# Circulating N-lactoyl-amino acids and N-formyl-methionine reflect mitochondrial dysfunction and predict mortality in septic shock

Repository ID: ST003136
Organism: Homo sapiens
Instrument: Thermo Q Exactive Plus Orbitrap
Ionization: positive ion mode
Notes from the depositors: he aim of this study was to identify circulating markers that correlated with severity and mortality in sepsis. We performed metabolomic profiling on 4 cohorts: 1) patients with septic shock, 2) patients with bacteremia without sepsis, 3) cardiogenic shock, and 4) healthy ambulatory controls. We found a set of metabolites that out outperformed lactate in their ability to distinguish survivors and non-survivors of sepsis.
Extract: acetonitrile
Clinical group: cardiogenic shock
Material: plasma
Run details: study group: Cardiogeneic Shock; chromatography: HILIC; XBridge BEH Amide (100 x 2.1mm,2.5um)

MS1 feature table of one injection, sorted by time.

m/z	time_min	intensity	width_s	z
376.825	5.49	4.6e5	13	-
768.714	5.49	3.7e5	8	-
432.851	5.49	3.6e5	13	-
138.933	5.49	3.0e5	9	-
320.877	5.49	2.9e5	12	-
185.939	5.49	2.7e5	5	-
138.934	5.49	2.5e5	8	-
572.760	5.49	2.1e5	13	-
236.903	5.49	2.0e5	12	-
514.873	5.49	2.0e5	7	-
140.942	5.49	2.0e5	13	-
416.855	5.49	1.9e5	7	-
670.759	5.49	1.9e5	7	-
137.819	5.49	1.9e5	9	-
136.071	5.49	1.8e5	12	-
883.678	5.49	1.8e5	5	-
708.694	5.49	1.6e5	12	-
86.909	5.49	1.6e5	16	-
490.834	5.49	1.3e5	7	-
180.878	5.49	1.2e5	14	-
323.024	5.49	8.9e4	8	-
219.893	5.49	8.2e4	7	-
207.978	5.51	7.6e5	6	-
176.867	5.51	6.1e5	13	-
121.923	5.51	4.7e5	14	-
265.035	5.51	4.7e5	5	-
662.862	5.51	3.1e5	5	-
732.765	5.51	2.4e5	3	-
514.833	5.51	1.8e5	8	-
634.782	5.51	1.7e5	10	-
534.824	5.51	1.6e5	12	-
572.780	5.51	1.6e5	12	-
632.803	5.51	1.6e5	12	-
695.783	5.51	1.5e5	8	-
230.079	5.51	1.4e5	5	-
528.771	5.51	1.3e5	13	-
315.879	5.51	1.2e5	10	-
180.966	5.51	1.1e5	14	-
276.868	5.51	9.8e4	12	-
176.796	5.51	9.1e4	14	-
